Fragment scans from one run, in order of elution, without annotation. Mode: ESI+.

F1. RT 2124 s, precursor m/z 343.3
No. | m/z (Th) | relative abundance [%]
--- | --- | ---
1 | 105.0 | 10
2 | 121.1 | 7
3 | 125.0 | 5
4 | 125.0 | 5
5 | 163.1 | 13
6 | 184.1 | 100
7 | 185.1 | 6
8 | 186.1 | 5
9 | 240.2 | 15
10 | 256.3 | 8
11 | 264.3 | 59
12 | 265.3 | 7
13 | 267.3 | 5
14 | 282.3 | 5

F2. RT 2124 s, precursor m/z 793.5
No. | m/z (Th) | relative abundance [%]
--- | --- | ---
1 | 125.0 | 12
2 | 184.1 | 100
3 | 185.1 | 12
4 | 197.1 | 12
5 | 223.1 | 12
6 | 288.9 | 11
7 | 367.1 | 11
8 | 398.3 | 11
9 | 557.4 | 11
10 | 666.5 | 55
11 | 667.5 | 20
12 | 725.6 | 65
13 | 726.6 | 38
14 | 727.6 | 11

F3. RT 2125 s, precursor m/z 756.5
No. | m/z (Th) | relative abundance [%]
--- | --- | ---
1 | 125.0 | 4
2 | 147.0 | 36
3 | 184.1 | 100
4 | 185.1 | 5
5 | 361.2 | 3
6 | 393.3 | 4
7 | 421.2 | 3
8 | 551.5 | 6
9 | 573.5 | 13
10 | 574.5 | 5
11 | 697.5 | 8
12 | 698.5 | 6
13 | 725.6 | 4
14 | 756.5 | 15

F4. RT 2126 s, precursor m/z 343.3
No. | m/z (Th) | relative abundance [%]
--- | --- | ---
1 | 51.1 | 7
2 | 123.1 | 6
3 | 137.1 | 6
4 | 178.6 | 6
5 | 184.1 | 100
6 | 185.1 | 18
7 | 240.2 | 6
8 | 240.3 | 6
9 | 243.1 | 6
10 | 263.2 | 7
11 | 264.3 | 78
12 | 265.3 | 16
13 | 273.1 | 7
14 | 343.2 | 6

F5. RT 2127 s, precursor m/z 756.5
No. | m/z (Th) | relative abundance [%]
--- | --- | ---
1 | 104.1 | 3
2 | 147.0 | 30
3 | 184.1 | 100
4 | 185.1 | 5
5 | 361.3 | 5
6 | 390.3 | 3
7 | 551.5 | 5
8 | 573.5 | 16
9 | 574.5 | 5
10 | 666.5 | 5
11 | 667.5 | 5
12 | 697.5 | 13
13 | 698.5 | 15
14 | 756.5 | 23

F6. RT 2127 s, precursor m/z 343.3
No. | m/z (Th) | relative abundance [%]
--- | --- | ---
1 | 83.4 | 7
2 | 95.1 | 8
3 | 123.1 | 7
4 | 125.0 | 7
5 | 148.2 | 7
6 | 163.1 | 10
7 | 184.1 | 100
8 | 185.1 | 11
9 | 186.1 | 7
10 | 192.9 | 7
11 | 240.2 | 14
12 | 241.2 | 11
13 | 264.3 | 48
14 | 265.3 | 12

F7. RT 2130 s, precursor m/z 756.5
No. | m/z (Th) | relative abundance [%]
--- | --- | ---
1 | 147.0 | 33
2 | 148.0 | 3
3 | 184.1 | 100
4 | 185.1 | 6
5 | 226.9 | 4
6 | 361.3 | 4
7 | 551.5 | 4
8 | 552.5 | 3
9 | 573.5 | 17
10 | 574.5 | 5
11 | 697.5 | 20
12 | 698.5 | 6
13 | 725.5 | 6
14 | 756.6 | 15

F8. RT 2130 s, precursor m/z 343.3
No. | m/z (Th) | relative abundance [%]
--- | --- | ---
1 | 73.0 | 7
2 | 90.9 | 6
3 | 105.0 | 7
4 | 107.1 | 5
5 | 125.0 | 23
6 | 127.0 | 6
7 | 166.1 | 6
8 | 184.1 | 100
9 | 205.0 | 7
10 | 240.2 | 7
11 | 264.3 | 58
12 | 265.3 | 10
13 | 340.6 | 6
14 | 341.4 | 6

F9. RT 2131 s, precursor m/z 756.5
No. | m/z (Th) | relative abundance [%]
--- | --- | ---
1 | 147.0 | 47
2 | 184.1 | 100
3 | 185.1 | 6
4 | 186.1 | 5
5 | 361.3 | 4
6 | 478.3 | 4
7 | 500.3 | 4
8 | 551.5 | 7
9 | 573.5 | 14
10 | 574.5 | 4
11 | 666.5 | 6
12 | 697.5 | 20
13 | 698.5 | 8
14 | 756.5 | 31

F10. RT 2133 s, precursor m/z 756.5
No. | m/z (Th) | relative abundance [%]
--- | --- | ---
1 | 125.0 | 5
2 | 147.0 | 34
3 | 184.1 | 100
4 | 185.1 | 6
5 | 269.2 | 4
6 | 361.3 | 5
7 | 478.3 | 3
8 | 551.5 | 6
9 | 573.5 | 12
10 | 574.5 | 7
11 | 697.5 | 10
12 | 698.5 | 6
13 | 725.6 | 6
14 | 756.5 | 23

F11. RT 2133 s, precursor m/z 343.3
No. | m/z (Th) | relative abundance [%]
--- | --- | ---
1 | 55.5 | 7
2 | 91.9 | 8
3 | 102.1 | 7
4 | 105.0 | 8
5 | 125.0 | 9
6 | 163.1 | 11
7 | 174.1 | 8
8 | 184.1 | 100
9 | 185.1 | 11
10 | 240.2 | 15
11 | 256.1 | 8
12 | 256.3 | 9
13 | 264.3 | 79
14 | 265.3 | 22

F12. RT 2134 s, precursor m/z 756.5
No. | m/z (Th) | relative abundance [%]
--- | --- | ---
1 | 147.0 | 35
2 | 184.1 | 100
3 | 185.1 | 6
4 | 226.9 | 4
5 | 551.5 | 8
6 | 552.5 | 4
7 | 573.5 | 11
8 | 574.5 | 5
9 | 575.5 | 4
10 | 697.5 | 19
11 | 698.5 | 5
12 | 726.6 | 4
13 | 756.6 | 25

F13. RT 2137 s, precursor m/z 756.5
No. | m/z (Th) | relative abundance [%]
--- | --- | ---
1 | 95.1 | 4
2 | 147.0 | 49
3 | 184.1 | 100
4 | 185.1 | 5
5 | 551.5 | 9
6 | 573.5 | 19
7 | 574.5 | 6
8 | 666.5 | 4
9 | 667.5 | 5
10 | 697.5 | 18
11 | 698.5 | 10
12 | 699.5 | 4
13 | 725.5 | 7
14 | 756.5 | 22

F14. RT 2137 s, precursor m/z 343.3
No. | m/z (Th) | relative abundance [%]
--- | --- | ---
1 | 99.0 | 5
2 | 105.0 | 6
3 | 123.1 | 9
4 | 125.0 | 8
5 | 163.1 | 9
6 | 184.1 | 100
7 | 185.1 | 7
8 | 186.1 | 5
9 | 208.2 | 5
10 | 240.2 | 11
11 | 256.3 | 7
12 | 264.3 | 46
13 | 265.3 | 8
14 | 343.2 | 8

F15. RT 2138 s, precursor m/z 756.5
No. | m/z (Th) | relative abundance [%]
--- | --- | ---
1 | 147.0 | 47
2 | 184.1 | 100
3 | 185.1 | 5
4 | 226.9 | 5
5 | 361.3 | 5
6 | 551.5 | 7
7 | 573.5 | 10
8 | 574.5 | 6
9 | 666.5 | 5
10 | 667.5 | 3
11 | 697.5 | 19
12 | 698.5 | 8
13 | 725.6 | 5
14 | 756.6 | 18

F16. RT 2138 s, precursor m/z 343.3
No. | m/z (Th) | relative abundance [%]
--- | --- | ---
1 | 125.0 | 8
2 | 153.1 | 4
3 | 160.7 | 4
4 | 163.1 | 4
5 | 184.1 | 100
6 | 185.1 | 15
7 | 256.3 | 9
8 | 264.3 | 49
9 | 264.3 | 4
10 | 265.3 | 11
11 | 266.3 | 4
12 | 301.2 | 5
13 | 328.2 | 5
14 | 343.2 | 4

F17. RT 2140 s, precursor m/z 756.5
No. | m/z (Th) | relative abundance [%]
--- | --- | ---
1 | 104.1 | 3
2 | 147.0 | 37
3 | 184.1 | 100
4 | 441.2 | 3
5 | 551.5 | 4
6 | 573.5 | 13
7 | 574.5 | 5
8 | 666.5 | 4
9 | 697.5 | 12
10 | 698.5 | 7
11 | 725.6 | 4
12 | 756.5 | 13

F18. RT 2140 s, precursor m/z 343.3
No. | m/z (Th) | relative abundance [%]
--- | --- | ---
1 | 97.1 | 5
2 | 124.1 | 5
3 | 125.0 | 9
4 | 150.1 | 5
5 | 163.1 | 6
6 | 166.1 | 6
7 | 184.0 | 5
8 | 184.1 | 100
9 | 185.1 | 17
10 | 208.2 | 5
11 | 264.3 | 49
12 | 265.3 | 28
13 | 341.3 | 5
14 | 341.4 | 6

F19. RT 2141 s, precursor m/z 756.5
No. | m/z (Th) | relative abundance [%]
--- | --- | ---
1 | 147.0 | 51
2 | 184.1 | 100
3 | 185.1 | 7
4 | 361.3 | 5
5 | 500.3 | 3
6 | 551.5 | 3
7 | 552.5 | 6
8 | 573.5 | 15
9 | 574.5 | 6
10 | 599.5 | 3
11 | 697.5 | 17
12 | 698.5 | 12
13 | 725.5 | 7
14 | 756.5 | 30

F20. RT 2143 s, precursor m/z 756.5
No. | m/z (Th) | relative abundance [%]
--- | --- | ---
1 | 147.0 | 40
2 | 184.1 | 100
3 | 361.3 | 3
4 | 551.5 | 5
5 | 552.5 | 3
6 | 573.5 | 14
7 | 574.5 | 4
8 | 697.5 | 11
9 | 698.5 | 10
10 | 725.5 | 4
11 | 756.6 | 21

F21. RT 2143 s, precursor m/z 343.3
No. | m/z (Th) | relative abundance [%]
--- | --- | ---
1 | 96.8 | 7
2 | 105.0 | 8
3 | 106.1 | 7
4 | 121.1 | 8
5 | 125.0 | 7
6 | 163.1 | 7
7 | 184.1 | 100
8 | 185.1 | 11
9 | 240.2 | 7
10 | 241.2 | 8
11 | 256.3 | 9
12 | 264.3 | 71
13 | 296.3 | 6
14 | 297.3 | 7

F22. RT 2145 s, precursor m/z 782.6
No. | m/z (Th) | relative abundance [%]
--- | --- | ---
1 | 147.0 | 11
2 | 184.1 | 100
3 | 185.1 | 7
4 | 226.9 | 6
5 | 362.9 | 4
6 | 392.3 | 4
7 | 430.9 | 8
8 | 575.5 | 5
9 | 577.5 | 4
10 | 600.5 | 5
11 | 723.5 | 11
12 | 724.5 | 4
13 | 725.5 | 4
14 | 782.6 | 5

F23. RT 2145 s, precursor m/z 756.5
No. | m/z (Th) | relative abundance [%]
--- | --- | ---
1 | 147.0 | 38
2 | 184.1 | 100
3 | 185.1 | 6
4 | 226.9 | 4
5 | 362.3 | 3
6 | 500.3 | 3
7 | 551.5 | 9
8 | 573.5 | 21
9 | 574.5 | 6
10 | 697.5 | 13
11 | 698.5 | 6
12 | 725.6 | 4
13 | 756.6 | 17

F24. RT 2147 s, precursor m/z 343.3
No. | m/z (Th) | relative abundance [%]
--- | --- | ---
1 | 99.0 | 7
2 | 104.1 | 7
3 | 105.0 | 8
4 | 111.1 | 9
5 | 121.1 | 7
6 | 125.0 | 9
7 | 163.1 | 12
8 | 183.8 | 8
9 | 184.1 | 100
10 | 240.2 | 15
11 | 241.2 | 8
12 | 264.3 | 68
13 | 265.3 | 21
14 | 297.9 | 9

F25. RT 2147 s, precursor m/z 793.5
No. | m/z (Th) | relative abundance [%]
--- | --- | ---
1 | 94.1 | 10
2 | 131.1 | 9
3 | 139.1 | 10
4 | 184.1 | 100
5 | 185.1 | 16
6 | 226.9 | 11
7 | 266.3 | 10
8 | 430.9 | 11
9 | 542.5 | 14
10 | 666.5 | 24
11 | 667.5 | 19
12 | 725.5 | 84
13 | 726.6 | 34
14 | 733.5 | 16

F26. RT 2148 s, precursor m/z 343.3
No. | m/z (Th) | relative abundance [%]
--- | --- | ---
1 | 76.2 | 7
2 | 106.0 | 8
3 | 107.1 | 6
4 | 124.1 | 6
5 | 166.1 | 11
6 | 184.1 | 100
7 | 185.1 | 9
8 | 227.2 | 6
9 | 240.2 | 15
10 | 240.3 | 7
11 | 247.1 | 8
12 | 264.3 | 69
13 | 265.3 | 15
14 | 341.4 | 7

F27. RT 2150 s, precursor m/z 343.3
No. | m/z (Th) | relative abundance [%]
--- | --- | ---
1 | 65.3 | 7
2 | 98.7 | 6
3 | 120.1 | 7
4 | 125.0 | 13
5 | 184.1 | 100
6 | 184.2 | 6
7 | 185.1 | 12
8 | 188.2 | 7
9 | 222.2 | 9
10 | 240.2 | 9
11 | 256.3 | 8
12 | 264.3 | 77
13 | 301.1 | 7
14 | 341.3 | 16

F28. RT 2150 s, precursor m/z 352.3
No. | m/z (Th) | relative abundance [%]
--- | --- | ---
1 | 125.0 | 11
2 | 127.1 | 3
3 | 184.1 | 100
4 | 185.1 | 8
5 | 256.3 | 6
6 | 264.3 | 63
7 | 265.3 | 13
8 | 266.3 | 5
9 | 352.3 | 11

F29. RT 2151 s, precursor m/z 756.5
No. | m/z (Th) | relative abundance [%]
--- | --- | ---
1 | 147.0 | 39
2 | 184.1 | 100
3 | 185.1 | 7
4 | 361.3 | 6
5 | 500.3 | 3
6 | 551.5 | 7
7 | 573.5 | 22
8 | 574.5 | 8
9 | 666.5 | 3
10 | 697.5 | 18
11 | 698.5 | 8
12 | 725.6 | 9
13 | 726.6 | 4
14 | 756.6 | 31

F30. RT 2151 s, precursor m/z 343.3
No. | m/z (Th) | relative abundance [%]
--- | --- | ---
1 | 62.4 | 7
2 | 96.1 | 6
3 | 109.1 | 6
4 | 123.1 | 6
5 | 125.0 | 13
6 | 150.0 | 6
7 | 184.1 | 100
8 | 185.1 | 6
9 | 240.2 | 13
10 | 241.2 | 12
11 | 256.3 | 6
12 | 264.3 | 45
13 | 265.3 | 18
14 | 341.2 | 6

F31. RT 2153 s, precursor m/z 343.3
No. | m/z (Th) | relative abundance [%]
--- | --- | ---
1 | 95.1 | 8
2 | 96.1 | 7
3 | 104.1 | 7
4 | 109.1 | 6
5 | 125.0 | 15
6 | 163.1 | 6
7 | 184.1 | 100
8 | 184.7 | 6
9 | 240.2 | 13
10 | 256.3 | 11
11 | 258.3 | 7
12 | 264.3 | 54
13 | 265.3 | 22
14 | 340.2 | 6

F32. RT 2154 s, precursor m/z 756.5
No. | m/z (Th) | relative abundance [%]
--- | --- | ---
1 | 147.0 | 30
2 | 184.1 | 100
3 | 185.1 | 5
4 | 362.3 | 4
5 | 478.3 | 4
6 | 551.5 | 5
7 | 552.5 | 6
8 | 573.5 | 15
9 | 574.5 | 7
10 | 666.5 | 7
11 | 697.5 | 14
12 | 698.5 | 5
13 | 726.6 | 4
14 | 756.5 | 20

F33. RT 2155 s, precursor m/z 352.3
No. | m/z (Th) | relative abundance [%]
--- | --- | ---
1 | 123.1 | 5
2 | 125.0 | 6
3 | 180.2 | 3
4 | 184.1 | 100
5 | 185.1 | 8
6 | 256.3 | 5
7 | 264.3 | 58
8 | 265.3 | 21
9 | 313.3 | 3
10 | 352.3 | 18

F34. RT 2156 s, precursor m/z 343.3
No. | m/z (Th) | relative abundance [%]
--- | --- | ---
1 | 58.0 | 5
2 | 98.8 | 5
3 | 105.1 | 6
4 | 166.1 | 5
5 | 166.2 | 5
6 | 184.1 | 100
7 | 224.2 | 6
8 | 225.1 | 6
9 | 256.3 | 10
10 | 264.3 | 42
11 | 265.3 | 24
12 | 296.3 | 6
13 | 343.2 | 9
14 | 343.3 | 5

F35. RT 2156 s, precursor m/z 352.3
No. | m/z (Th) | relative abundance [%]
--- | --- | ---
1 | 184.1 | 100
2 | 185.1 | 10
3 | 247.2 | 4
4 | 256.3 | 6
5 | 264.3 | 54
6 | 265.3 | 11
7 | 352.3 | 14

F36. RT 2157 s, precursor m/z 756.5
No. | m/z (Th) | relative abundance [%]
--- | --- | ---
1 | 147.0 | 32
2 | 184.1 | 100
3 | 309.1 | 3
4 | 361.3 | 4
5 | 551.5 | 5
6 | 573.5 | 10
7 | 574.5 | 5
8 | 697.5 | 20
9 | 698.5 | 7
10 | 699.5 | 4
11 | 756.5 | 24

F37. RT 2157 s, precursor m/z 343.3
No. | m/z (Th) | relative abundance [%]
--- | --- | ---
1 | 105.0 | 7
2 | 125.0 | 12
3 | 135.1 | 6
4 | 141.8 | 7
5 | 149.4 | 6
6 | 161.1 | 6
7 | 184.0 | 7
8 | 184.1 | 100
9 | 185.1 | 14
10 | 240.2 | 9
11 | 241.2 | 7
12 | 257.3 | 7
13 | 264.3 | 56
14 | 265.3 | 20

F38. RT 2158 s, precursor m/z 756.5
No. | m/z (Th) | relative abundance [%]
--- | --- | ---
1 | 147.0 | 52
2 | 165.0 | 4
3 | 184.1 | 100
4 | 185.1 | 5
5 | 239.2 | 4
6 | 392.3 | 4
7 | 551.5 | 10
8 | 551.5 | 4
9 | 573.5 | 15
10 | 574.5 | 9
11 | 697.5 | 22
12 | 698.5 | 11
13 | 725.6 | 9
14 | 756.5 | 25

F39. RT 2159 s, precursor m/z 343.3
No. | m/z (Th) | relative abundance [%]
--- | --- | ---
1 | 109.3 | 6
2 | 113.1 | 6
3 | 125.0 | 13
4 | 126.0 | 6
5 | 140.0 | 7
6 | 158.7 | 6
7 | 184.1 | 100
8 | 185.1 | 9
9 | 191.5 | 5
10 | 222.2 | 5
11 | 264.3 | 47
12 | 264.3 | 6
13 | 265.3 | 11
14 | 318.2 | 6

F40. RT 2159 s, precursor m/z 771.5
No. | m/z (Th) | relative abundance [%]
--- | --- | ---
1 | 91.0 | 8
2 | 132.1 | 8
3 | 148.1 | 8
4 | 163.0 | 11
5 | 164.0 | 7
6 | 184.1 | 54
7 | 226.9 | 51
8 | 362.9 | 12
9 | 430.9 | 13
10 | 447.9 | 7
11 | 666.5 | 9
12 | 725.6 | 9
13 | 756.6 | 11
14 | 771.5 | 100

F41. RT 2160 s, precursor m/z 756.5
No. | m/z (Th) | relative abundance [%]
--- | --- | ---
1 | 147.0 | 42
2 | 184.1 | 100
3 | 185.1 | 6
4 | 226.9 | 4
5 | 362.3 | 4
6 | 441.2 | 3
7 | 551.5 | 9
8 | 552.5 | 4
9 | 573.5 | 14
10 | 574.5 | 8
11 | 697.5 | 19
12 | 698.5 | 11
13 | 725.5 | 4
14 | 756.6 | 35

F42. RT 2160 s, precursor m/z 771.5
No. | m/z (Th) | relative abundance [%]
--- | --- | ---
1 | 132.1 | 8
2 | 164.0 | 14
3 | 165.0 | 10
4 | 184.1 | 46
5 | 184.6 | 7
6 | 185.1 | 8
7 | 226.9 | 56
8 | 292.2 | 8
9 | 294.9 | 11
10 | 362.9 | 37
11 | 430.9 | 30
12 | 666.5 | 10
13 | 725.6 | 9
14 | 771.5 | 100

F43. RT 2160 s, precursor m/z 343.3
No. | m/z (Th) | relative abundance [%]
--- | --- | ---
1 | 45.6 | 6
2 | 95.1 | 5
3 | 105.0 | 7
4 | 156.1 | 5
5 | 161.1 | 8
6 | 163.1 | 9
7 | 175.1 | 8
8 | 177.3 | 6
9 | 184.0 | 6
10 | 184.1 | 100
11 | 185.1 | 9
12 | 241.2 | 5
13 | 264.3 | 37
14 | 265.3 | 20

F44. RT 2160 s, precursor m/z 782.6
No. | m/z (Th) | relative abundance [%]
--- | --- | ---
1 | 86.1 | 4
2 | 147.0 | 11
3 | 184.1 | 100
4 | 185.1 | 11
5 | 226.9 | 9
6 | 362.9 | 5
7 | 387.3 | 4
8 | 506.4 | 4
9 | 599.5 | 7
10 | 600.5 | 6
11 | 723.5 | 7
12 | 724.5 | 4
13 | 725.6 | 5
14 | 782.6 | 5

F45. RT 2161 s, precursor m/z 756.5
No. | m/z (Th) | relative abundance [%]
--- | --- | ---
1 | 147.0 | 33
2 | 184.1 | 100
3 | 185.1 | 7
4 | 226.9 | 4
5 | 551.5 | 7
6 | 573.5 | 13
7 | 574.5 | 6
8 | 575.5 | 3
9 | 614.6 | 3
10 | 666.5 | 4
11 | 697.5 | 21
12 | 698.5 | 7
13 | 725.6 | 4
14 | 756.5 | 14

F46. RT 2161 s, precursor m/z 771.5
No. | m/z (Th) | relative abundance [%]
--- | --- | ---
1 | 133.1 | 16
2 | 147.0 | 23
3 | 164.0 | 9
4 | 184.1 | 49
5 | 185.1 | 16
6 | 226.9 | 44
7 | 362.9 | 22
8 | 430.9 | 20
9 | 447.3 | 10
10 | 542.5 | 18
11 | 666.5 | 17
12 | 725.6 | 9
13 | 756.5 | 16
14 | 771.5 | 100

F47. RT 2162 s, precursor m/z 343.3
No. | m/z (Th) | relative abundance [%]
--- | --- | ---
1 | 97.1 | 5
2 | 109.1 | 6
3 | 125.0 | 7
4 | 163.1 | 7
5 | 184.1 | 100
6 | 185.1 | 19
7 | 202.7 | 6
8 | 240.2 | 11
9 | 241.2 | 5
10 | 257.3 | 6
11 | 264.3 | 67
12 | 265.3 | 9
13 | 343.2 | 6
14 | 343.2 | 6

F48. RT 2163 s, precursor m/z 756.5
No. | m/z (Th) | relative abundance [%]
--- | --- | ---
1 | 147.0 | 33
2 | 184.1 | 100
3 | 185.1 | 8
4 | 550.5 | 3
5 | 551.5 | 6
6 | 552.5 | 5
7 | 573.5 | 17
8 | 574.5 | 4
9 | 575.5 | 3
10 | 666.5 | 3
11 | 697.5 | 17
12 | 698.5 | 6
13 | 725.6 | 5
14 | 756.5 | 21

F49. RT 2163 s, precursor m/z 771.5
No. | m/z (Th) | relative abundance [%]
--- | --- | ---
1 | 147.0 | 13
2 | 159.0 | 26
3 | 164.0 | 16
4 | 184.1 | 20
5 | 185.1 | 17
6 | 227.0 | 75
7 | 294.9 | 11
8 | 362.9 | 40
9 | 430.9 | 41
10 | 566.9 | 17
11 | 625.5 | 13
12 | 667.5 | 12
13 | 725.6 | 18
14 | 771.5 | 100

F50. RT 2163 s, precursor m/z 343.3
No. | m/z (Th) | relative abundance [%]
--- | --- | ---
1 | 86.1 | 8
2 | 106.0 | 8
3 | 117.0 | 9
4 | 161.2 | 9
5 | 184.1 | 100
6 | 185.1 | 14
7 | 226.2 | 8
8 | 256.3 | 11
9 | 264.3 | 44
10 | 264.5 | 8
11 | 265.3 | 28
12 | 283.3 | 8
13 | 341.4 | 14
14 | 343.2 | 14

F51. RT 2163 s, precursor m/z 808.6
No. | m/z (Th) | relative abundance [%]
--- | --- | ---
1 | 102.3 | 6
2 | 135.1 | 6
3 | 147.0 | 24
4 | 177.1 | 6
5 | 184.1 | 100
6 | 226.9 | 10
7 | 271.0 | 6
8 | 363.9 | 7
9 | 524.4 | 6
10 | 625.5 | 8
11 | 666.5 | 9
12 | 697.5 | 10
13 | 749.5 | 13
14 | 808.6 | 18

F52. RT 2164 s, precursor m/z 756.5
No. | m/z (Th) | relative abundance [%]
--- | --- | ---
1 | 147.0 | 42
2 | 165.0 | 4
3 | 184.1 | 100
4 | 185.1 | 9
5 | 227.0 | 4
6 | 500.3 | 4
7 | 551.5 | 7
8 | 552.5 | 5
9 | 573.5 | 16
10 | 574.5 | 5
11 | 666.5 | 5
12 | 697.5 | 27
13 | 698.5 | 11
14 | 756.5 | 31

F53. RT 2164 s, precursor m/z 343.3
No. | m/z (Th) | relative abundance [%]
--- | --- | ---
1 | 94.1 | 5
2 | 106.1 | 6
3 | 109.1 | 6
4 | 125.0 | 14
5 | 173.2 | 6
6 | 184.1 | 100
7 | 186.1 | 6
8 | 217.0 | 8
9 | 225.1 | 6
10 | 256.3 | 13
11 | 264.3 | 68
12 | 265.3 | 14
13 | 266.3 | 8
14 | 296.3 | 6

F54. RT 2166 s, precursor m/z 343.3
No. | m/z (Th) | relative abundance [%]
--- | --- | ---
1 | 78.4 | 7
2 | 109.1 | 7
3 | 110.1 | 18
4 | 125.0 | 12
5 | 184.1 | 100
6 | 185.1 | 9
7 | 240.2 | 11
8 | 256.3 | 8
9 | 263.8 | 6
10 | 264.3 | 47
11 | 265.3 | 12
12 | 341.3 | 5
13 | 343.2 | 9
14 | 343.3 | 5

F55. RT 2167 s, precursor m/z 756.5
No. | m/z (Th) | relative abundance [%]
--- | --- | ---
1 | 147.0 | 46
2 | 159.0 | 4
3 | 184.1 | 100
4 | 185.1 | 6
5 | 239.2 | 4
6 | 362.3 | 4
7 | 551.5 | 6
8 | 552.5 | 5
9 | 573.5 | 18
10 | 574.5 | 7
11 | 666.5 | 4
12 | 697.5 | 17
13 | 698.5 | 12
14 | 756.5 | 30

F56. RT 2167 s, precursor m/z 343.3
No. | m/z (Th) | relative abundance [%]
--- | --- | ---
1 | 67.1 | 8
2 | 68.8 | 8
3 | 105.0 | 7
4 | 123.1 | 7
5 | 125.0 | 12
6 | 183.7 | 7
7 | 184.1 | 100
8 | 185.1 | 10
9 | 256.3 | 13
10 | 263.9 | 8
11 | 264.3 | 86
12 | 265.3 | 19
13 | 300.2 | 8
14 | 340.3 | 8

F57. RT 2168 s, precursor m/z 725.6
No. | m/z (Th) | relative abundance [%]
--- | --- | ---
1 | 147.0 | 19
2 | 177.1 | 7
3 | 184.1 | 29
4 | 227.0 | 9
5 | 247.2 | 9
6 | 291.2 | 10
7 | 520.5 | 7
8 | 542.5 | 57
9 | 543.5 | 35
10 | 544.5 | 13
11 | 666.5 | 100
12 | 667.5 | 48
13 | 668.5 | 10
14 | 725.6 | 65

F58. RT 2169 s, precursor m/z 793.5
No. | m/z (Th) | relative abundance [%]
--- | --- | ---
1 | 130.6 | 9
2 | 184.1 | 100
3 | 221.1 | 9
4 | 226.9 | 12
5 | 247.2 | 10
6 | 362.9 | 10
7 | 520.5 | 12
8 | 542.5 | 13
9 | 666.5 | 28
10 | 667.5 | 17
11 | 725.6 | 61
12 | 726.6 | 35
13 | 727.4 | 16
14 | 728.5 | 12

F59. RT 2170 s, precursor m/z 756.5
No. | m/z (Th) | relative abundance [%]
--- | --- | ---
1 | 147.0 | 40
2 | 184.1 | 100
3 | 186.1 | 4
4 | 362.3 | 4
5 | 551.5 | 7
6 | 552.5 | 4
7 | 573.5 | 14
8 | 574.5 | 5
9 | 667.5 | 5
10 | 697.5 | 20
11 | 698.5 | 8
12 | 725.6 | 5
13 | 756.5 | 27

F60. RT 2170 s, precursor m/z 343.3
No. | m/z (Th) | relative abundance [%]
--- | --- | ---
1 | 47.2 | 7
2 | 75.4 | 6
3 | 125.0 | 6
4 | 161.4 | 6
5 | 163.1 | 6
6 | 174.5 | 7
7 | 184.1 | 100
8 | 185.1 | 14
9 | 229.1 | 6
10 | 247.2 | 9
11 | 264.3 | 54
12 | 265.3 | 12
13 | 302.1 | 6
14 | 343.2 | 9

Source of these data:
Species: Homo sapiens
Mass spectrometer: maXis
Study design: Sputum samples from people with cystic fibrosis are compared with samples from non-CF (healthy) individuals by LC-MS/MS on a maXis instrument. The design supports a comparison of disease groups.
Sample: material: sputum; method: maXis instrument, HPLC; clinical group: non-CF healthy
Project: CF sputum HPLC CF v non-CF maxis
